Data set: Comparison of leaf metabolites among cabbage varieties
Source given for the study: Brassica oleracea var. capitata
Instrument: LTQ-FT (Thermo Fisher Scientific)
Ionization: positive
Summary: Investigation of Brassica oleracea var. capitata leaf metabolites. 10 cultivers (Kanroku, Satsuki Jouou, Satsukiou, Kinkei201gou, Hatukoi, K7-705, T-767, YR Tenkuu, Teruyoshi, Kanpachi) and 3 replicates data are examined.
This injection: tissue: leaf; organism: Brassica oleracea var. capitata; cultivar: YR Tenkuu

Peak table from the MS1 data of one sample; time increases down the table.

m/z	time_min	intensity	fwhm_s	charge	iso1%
727.303	52.53	9.4e3	13	-	-
726.287	52.53	9.1e3	17	-	-
309.997	52.56	3.3e4	28	-	-
376.022	52.56	2.1e4	19	-	-
470.357	52.56	1.2e4	73	-	-
1124.796	52.56	1.2e4	16	-	-
1017.499	52.56	1.2e4	30	-	-
866.660	52.56	5.9e3	8	-	-
308.001	52.59	3.6e4	16	-	-
493.117	52.59	3.6e4	30	-	-
1231.747	52.59	1.9e4	21	-	-
1037.425	52.59	1.1e4	13	-	-
1124.507	52.59	7.6e3	14	-	-
842.695	52.64	1.7e4	41	-	-
810.338	52.66	6.7e3	20	-	-
1124.757	52.69	3.3e4	289	-	-
800.537	52.69	2.8e4	32	-	-
1216.570	52.69	1.9e4	27	-	-
629.274	52.69	1.7e4	21	-	-
725.375	52.69	1.6e4	21	-	-
1140.700	52.69	1.2e4	13	-	-
843.656	52.69	1.2e4	35	-	-
608.307	52.71	2.4e4	23	-	-
616.502	52.71	2.3e4	26	-	-
1386.829	52.71	1.7e4	30	1	85
1119.654	52.71	1.2e4	39	-	-
1140.571	52.71	1.0e4	6	-	-
799.518	52.71	9.7e3	18	-	-
799.495	52.71	9.2e3	30	-	-
1199.191	52.74	1.9e4	15	-	-
815.508	52.74	1.8e4	32	-	-
1451.949	52.74	1.6e4	21	-	-
379.033	52.74	1.1e4	27	-	-
716.230	52.74	9.4e3	13	-	-
235.187	52.74	6.7e3	27	-	-
1215.567	52.76	3.1e4	23	-	-
1121.641	52.76	2.4e4	25	-	-
842.626	52.76	2.1e4	51	-	-
1220.346	52.76	1.4e4	23	-	-
1385.825	52.79	2.7e4	21	-	-
794.562	52.79	2.1e4	18	-	-
842.653	52.79	2.1e4	18	1	57
794.537	52.79	1.9e4	27	-	-
655.277	52.79	1.4e4	19	-	-
853.251	52.81	8.8e3	16	-	-
728.347	52.81	6.9e3	12	-	-
1028.516	52.84	1.3e4	58	-	-
378.132	52.84	6.0e3	12	-	-
607.249	52.86	1.7e4	30	1	49
235.165	52.89	3.5e4	9	-	-
382.029	52.89	3.3e4	46	-	-
726.343	52.89	3.3e4	58	-	-
1139.575	52.89	1.7e4	173	-	-
795.539	52.89	1.0e4	21	-	-
1106.671	52.91	3.8e4	221	-	-
554.176	52.91	3.5e4	90	-	-
777.551	52.91	1.1e4	9	-	-
1369.384	52.96	2.3e4	246	-	-
865.658	52.96	1.7e4	52	-	-
843.629	52.96	1.0e4	68	-	-
1221.348	52.96	9.1e3	15	-	-
609.318	52.96	7.0e3	12	-	-
1102.635	52.96	6.1e3	15	-	-
377.046	52.99	1.3e4	30	-	-
556.173	53.01	1.1e4	30	-	-
266.232	53.01	1.1e4	11	-	-
379.047	53.01	7.0e3	17	-	-
1123.535	53.04	3.3e4	139	1	74
726.300	53.04	2.9e4	56	-	-
376.021	53.04	2.4e4	13	-	-
808.594	53.04	1.4e4	33	-	-
1123.826	53.04	8.3e3	20	-	-
378.048	53.04	7.2e3	17	-	-
309.997	53.06	2.8e4	36	-	-
770.578	53.06	1.3e4	41	-	-
726.407	53.06	9.3e3	9	-	-
1119.655	53.09	1.2e4	17	-	-
842.715	53.09	1.1e4	40	-	-
843.657	53.09	8.9e3	38	-	-
1085.695	53.09	7.9e3	14	-	-
378.018	53.12	2.0e4	16	-	-
703.213	53.12	1.9e4	81	-	-
1139.583	53.12	1.4e4	10	-	-
810.842	53.12	6.2e3	13	-	-
1220.346	53.12	6.0e3	13	-	-
494.120	53.17	9.7e3	14	-	-
496.117	53.17	9.5e3	56	-	-
1101.634	53.17	8.8e3	54	-	-
1371.383	53.22	2.2e4	140	-	-
397.383	53.22	2.1e4	76	-	-
924.272	53.22	1.4e4	11	1	86
704.210	53.22	1.4e4	26	-	-
1017.499	53.22	1.3e4	28	-	-
777.233	53.22	1.3e4	30	-	-
641.271	53.22	1.3e4	14	-	-
628.170	53.22	7.6e3	14	-	-
702.178	53.22	7.4e3	11	-	-
1140.578	53.25	1.5e4	50	-	-
1133.743	53.25	1.2e4	16	-	-
726.391	53.28	3.8e4	152	-	-
308.000	53.28	3.5e4	11	-	-
497.111	53.28	1.4e4	42	-	-
377.047	53.28	1.3e4	27	-	-
555.175	53.28	1.2e4	43	-	-
1384.400	53.28	1.2e4	16	1	98
1119.652	53.28	8.6e3	8	-	-
223.548	53.28	8.4e3	16	-	-
1286.172	53.30	1.4e4	22	-	-
796.595	53.30	1.3e4	22	-	-
610.306	53.30	7.9e3	67	-	-
382.038	53.30	6.1e3	16	-	-
726.343	53.33	3.8e4	68	1	55
628.499	53.33	1.6e4	14	-	-
729.369	53.33	1.3e4	68	-	-
1297.366	53.33	1.1e4	12	-	-
742.355	53.35	1.1e4	27	-	-
1123.825	53.35	8.6e3	17	-	-
1125.762	53.38	1.5e4	77	-	-
797.598	53.38	1.1e4	22	-	-
236.168	53.38	9.5e3	28	-	-
727.329	53.41	3.5e4	158	-	-
811.402	53.41	2.2e4	14	-	-
1295.366	53.41	1.6e4	11	-	-
999.289	53.41	1.2e4	44	-	-
1126.620	53.41	8.9e3	68	-	-
430.371	53.43	3.1e4	65	-	-
1140.736	53.43	9.1e3	20	-	-
223.552	53.43	8.4e3	22	-	-
838.639	53.46	1.8e4	26	-	-
235.164	53.48	2.2e4	19	-	-
1029.518	53.48	9.3e3	59	-	-
235.167	53.51	1.4e4	23	-	-
801.550	53.51	1.1e4	11	-	-
998.290	53.51	1.1e4	32	-	-
1124.827	53.51	8.2e3	14	-	-
810.436	53.54	1.2e4	25	-	-
1296.367	53.56	1.4e4	36	-	-
727.303	53.56	1.1e4	30	-	-
818.663	53.56	1.1e4	12	-	-
610.270	53.56	9.0e3	12	-	-
1028.514	53.56	7.1e3	14	-	-
378.049	53.56	6.9e3	20	-	-
816.678	53.59	7.2e3	11	-	-
308.000	53.61	3.5e4	31	-	-
1372.381	53.61	1.5e4	61	-	-
810.938	53.61	1.2e4	22	-	-
1139.582	53.61	1.2e4	11	-	-
311.995	53.61	1.1e4	25	-	-
1037.429	53.61	1.0e4	42	-	-
1139.731	53.61	1.0e4	60	-	-
728.331	53.61	9.9e3	65	-	-
223.548	53.61	9.3e3	12	-	-
237.187	53.61	8.2e3	14	-	-
1102.634	53.61	7.5e3	19	-	-
1384.401	53.64	9.5e3	11	-	-
666.603	53.67	3.3e4	76	-	-
644.592	53.67	1.9e4	74	-	-
1125.542	53.67	8.8e3	26	-	-
257.147	53.69	1.5e4	56	-	-
1391.314	53.69	6.3e3	14	-	-
236.182	53.72	2.9e4	15	-	-
1127.693	53.72	1.7e4	39	-	-
727.395	53.72	1.5e4	51	-	-
1287.173	53.72	1.5e4	48	-	-
810.454	53.72	9.9e3	28	-	-
1121.732	53.72	9.7e3	20	-	-
816.640	53.74	1.4e4	12	-	-
1101.769	53.74	1.1e4	23	-	-
223.552	53.74	7.6e3	26	-	-
1370.382	53.77	2.6e4	183	-	-
726.407	53.77	1.2e4	15	-	-
1294.369	53.77	1.0e4	18	-	-
235.161	53.79	1.1e4	35	-	-
742.356	53.79	1.1e4	17	-	-
1383.404	53.82	1.2e4	6	-	-
630.191	53.82	1.1e4	45	-	-
1148.325	53.82	1.0e4	25	-	-
850.253	53.84	2.1e4	25	1	74
378.018	53.84	1.7e4	30	-	-
376.021	53.84	1.6e4	12	-	-
628.500	53.84	1.3e4	17	-	-
726.287	53.84	1.0e4	33	-	-
1123.793	53.87	1.8e4	163	-	-
1123.507	53.87	1.2e4	30	-	-
599.409	53.87	1.1e4	17	-	-
266.232	53.89	1.4e4	29	-	-
1036.430	53.89	1.4e4	16	-	-
640.515	53.89	1.3e4	20	-	-
1384.400	53.89	1.1e4	29	-	-
728.333	53.89	7.6e3	63	-	-
1017.497	53.92	9.9e3	17	-	-
223.554	53.92	8.9e3	14	-	-
235.170	53.92	5.2e3	16	-	-
309.998	53.95	3.0e4	55	-	-
1146.327	53.95	1.0e4	36	-	-
1123.825	53.95	1.0e4	41	-	-
352.259	53.95	8.6e3	19	-	-
609.269	53.97	3.0e4	11	-	-
1140.702	53.97	8.7e3	8	-	-
870.702	53.97	8.3e3	10	-	-
1124.794	54.00	1.3e4	34	-	-
541.281	54.00	9.3e3	21	-	-
377.047	54.03	1.2e4	17	-	-
382.037	54.03	7.1e3	39	-	-
266.232	54.08	1.2e4	9	-	-
1101.633	54.08	7.3e3	9	-	-
1123.463	54.08	5.3e3	9	-	-
1028.515	54.11	8.6e3	20	-	-
1124.509	54.11	7.7e3	16	-	-
495.114	54.13	3.5e4	56	-	-
584.472	54.13	1.4e4	30	-	-
818.413	54.13	1.2e4	13	-	-
540.447	54.16	1.6e4	28	-	-
1294.365	54.16	1.1e4	38	-	-
1139.618	54.16	1.1e4	16	-	-
1037.428	54.16	1.0e4	16	-	-
1140.702	54.16	9.4e3	13	-	-
1133.742	54.19	1.6e4	7	-	-
1495.754	54.19	1.4e4	16	-	-
629.196	54.19	1.2e4	15	-	-
611.266	54.19	6.2e3	15	-	-
811.402	54.21	1.7e4	25	-	-
266.232	54.21	1.6e4	23	-	-
777.233	54.21	9.9e3	81	-	-
540.612	54.24	3.1e4	22	-	-
641.270	54.24	1.0e4	25	-	-
998.290	54.24	8.8e3	20	-	-
1125.544	54.24	8.2e3	23	-	-
308.000	54.27	3.5e4	15	-	-
610.274	54.30	1.2e4	15	-	-
787.476	54.30	1.2e4	26	-	-
924.271	54.32	1.6e4	20	-	-
1126.615	54.32	8.4e3	60	-	-
1123.509	54.32	7.9e3	17	-	-
1137.697	54.32	6.1e3	7	-	-
1142.660	54.38	2.0e4	190	-	-
717.570	54.38	1.2e4	19	-	-
818.413	54.38	1.0e4	14	-	-
1219.780	54.41	1.5e4	87	-	-
588.470	54.41	1.2e4	10	-	-
771.464	54.41	1.2e4	24	-	-
1185.675	54.41	1.1e4	23	-	-
1200.763	54.41	1.1e4	28	-	-
792.442	54.41	8.0e3	14	-	-
1121.737	54.41	7.9e3	13	-	-
308.000	54.44	3.2e4	16	-	-
1139.618	54.44	9.5e3	14	-	-
767.534	54.44	9.5e3	22	-	-
282.279	54.47	2.8e4	10	-	-
1357.794	54.47	1.7e4	28	1	88
376.021	54.47	1.3e4	19	-	-
727.303	54.47	7.3e3	31	-	-
716.567	54.50	2.4e4	24	-	-
1218.776	54.50	2.0e4	65	-	-
1185.174	54.50	1.6e4	24	-	-
810.937	54.50	1.2e4	19	-	-
587.467	54.53	1.9e4	26	-	-
780.563	54.53	9.7e3	10	-	-
397.383	54.53	8.0e3	19	-	-
766.509	54.56	2.1e4	22	1	41
766.533	54.56	2.0e4	33	-	-
1060.681	54.56	1.1e4	17	-	-
926.586	54.58	1.7e4	16	-	-
1118.652	54.58	1.2e4	46	-	-
539.629	54.58	9.9e3	22	-	-
1139.729	54.58	9.7e3	33	-	-
381.026	54.58	6.3e3	21	-	-
376.021	54.61	1.1e4	10	-	-
376.051	54.61	7.7e3	17	-	-
269.814	54.64	1.2e4	32	-	-
452.394	54.64	8.5e3	36	-	-
1101.633	54.64	6.8e3	22	-	-
1107.676	54.67	1.4e4	34	-	-
888.581	54.67	1.0e4	21	-	-
382.020	54.67	4.4e3	14	-	-
381.035	54.70	3.9e4	7	-	-
1119.654	54.70	1.0e4	17	-	-
1028.512	54.70	7.4e3	9	-	-
1123.825	54.70	6.6e3	19	-	-
1295.367	54.73	1.4e4	29	-	-
378.048	54.73	7.3e3	19	-	-
584.473	54.76	1.5e4	14	-	-
1383.399	54.76	1.3e4	27	-	-
1372.379	54.76	1.3e4	17	-	-
494.121	54.76	7.3e3	12	-	-
810.340	54.79	6.5e3	21	-	-
377.048	54.81	9.3e3	31	-	-
842.654	54.81	8.6e3	17	-	-
1120.655	54.81	6.5e3	17	-	-
235.166	54.84	3.0e4	8	-	-
236.180	54.84	1.7e4	34	-	-
1296.363	54.84	1.5e4	14	-	-
1139.618	54.84	1.4e4	17	-	-
1384.398	54.84	1.2e4	36	1	84
1147.328	54.84	7.3e3	12	-	-
311.994	54.84	6.9e3	19	-	-
842.626	54.87	8.9e3	14	-	-
1123.509	54.90	1.2e4	24	-	-
844.689	54.93	2.0e4	17	1	68
864.654	54.93	1.3e4	20	-	-
235.165	54.95	3.3e4	14	-	-
935.651	54.95	1.3e4	10	-	-
223.558	55.01	9.7e3	23	-	-
469.354	55.04	2.8e4	81	1	47
376.021	55.04	2.2e4	12	-	-
359.749	55.04	2.1e4	19	-	-
359.752	55.04	1.9e4	22	-	-
539.620	55.04	1.8e4	41	-	-
223.555	55.04	1.0e4	35	-	-
810.455	55.07	3.6e4	24	2	111
834.410	55.07	2.4e4	6	2	87
1102.633	55.07	2.3e4	10	-	-
640.287	55.07	1.4e4	12	-	-
1123.722	55.10	3.1e4	8	-	-
1080.221	55.10	3.1e4	13	3	133
235.174	55.10	2.2e4	10	-	-
540.964	55.10	1.9e4	6	-	-
541.291	55.10	1.6e4	11	-	-
269.815	55.10	1.5e4	12	-	-
1495.751	55.10	1.4e4	54	-	-
378.015	55.10	1.3e4	10	-	-
1101.559	55.10	1.1e4	11	-	-
810.802	55.10	9.0e3	11	-	-
1114.986	55.12	7.2e3	14	-	-
307.989	55.15	8.5e3	13	-	-
818.874	55.15	7.5e3	12	-	-
1116.059	55.18	2.2e4	14	-	-
1116.561	55.21	1.0e4	14	-	-
818.398	55.23	2.2e4	12	1	28
311.988	55.23	2.0e4	8	-	-
818.367	55.23	1.6e4	12	-	-
534.936	55.23	1.3e4	17	-	-
312.000	55.23	7.8e3	18	-	-
309.986	55.23	6.6e3	11	-	-
819.918	55.25	6.4e3	28	-	-
540.596	55.28	6.4e3	9	3	97
810.340	55.30	2.8e4	12	-	-
307.989	55.30	1.4e4	12	-	-
608.274	55.30	7.9e3	76	-	-
810.303	55.30	5.4e3	8	-	-
1218.521	55.30	5.0e3	15	-	-
810.979	55.30	4.5e3	12	-	-
265.954	55.33	3.1e4	11	-	-
308.977	55.33	6.4e3	19	-	-
378.044	55.33	6.4e3	11	-	-
609.230	55.36	1.0e4	33	-	-
267.951	55.38	3.3e4	6	-	-
1253.535	55.38	6.2e3	11	-	-
307.984	55.38	3.4e3	9	-	-
309.010	55.38	3.1e3	9	-	-
625.251	55.38	2.5e3	16	-	-
1125.730	55.41	3.8e3	14	-	-
641.286	55.41	2.9e3	28	-	-
310.996	55.49	8.2e3	16	-	-
812.445	55.49	3.6e3	14	-	-
313.003	55.49	3.4e3	16	-	-
223.555	55.51	3.9e3	17	-	-
1103.640	55.51	3.7e3	20	-	-
1124.792	55.51	3.1e3	11	-	-
1118.654	55.51	2.8e3	25	-	-
307.989	55.54	1.2e4	8	-	-
269.948	55.54	8.5e3	22	-	-
1495.763	55.54	8.2e3	27	-	-
1114.991	55.54	3.6e3	11	-	-
609.326	55.54	3.5e3	14	-	-
265.953	55.56	3.8e4	20	1	9
835.413	55.56	6.2e3	25	-	-
310.007	55.56	4.7e3	8	-	-
380.038	55.56	3.4e3	19	-	-
310.974	55.56	3.0e3	23	-	-
377.041	55.59	1.2e4	11	-	-
609.222	55.59	5.6e3	9	-	-
810.828	55.59	5.0e3	19	-	-
811.943	55.59	4.6e3	14	-	-
308.010	55.59	4.5e3	19	-	-
376.043	55.61	5.9e3	42	-	-
810.302	55.64	2.7e3	16	-	-
811.845	55.64	2.1e3	11	-	-
812.404	55.67	6.5e3	27	-	-
829.891	55.67	4.7e3	6	-	-
265.957	55.67	2.2e3	13	-	-
1126.048	55.69	5.0e3	37	-	-
611.266	55.69	4.8e3	29	-	-
312.998	55.72	1.5e4	10	-	-
1217.452	55.72	4.5e3	16	-	-
267.951	55.74	3.2e4	10	-	-
308.977	55.74	5.0e3	23	-	-
1220.566	55.74	4.2e3	16	-	-
570.325	55.83	5.6e3	37	-	-
1361.213	55.85	2.5e3	18	-	-
265.948	55.88	4.1e3	10	-	-
611.300	55.88	3.0e3	36	-	-
821.859	55.88	2.9e3	8	-	-
269.948	55.91	1.0e4	42	-	-
313.992	55.91	8.6e3	31	-	-
1218.462	55.91	4.3e3	26	-	-
1217.606	55.94	3.5e3	28	-	-
312.005	55.94	2.0e3	11	-	-
267.951	55.99	2.6e4	10	-	-
1126.548	55.99	4.1e3	15	-	-
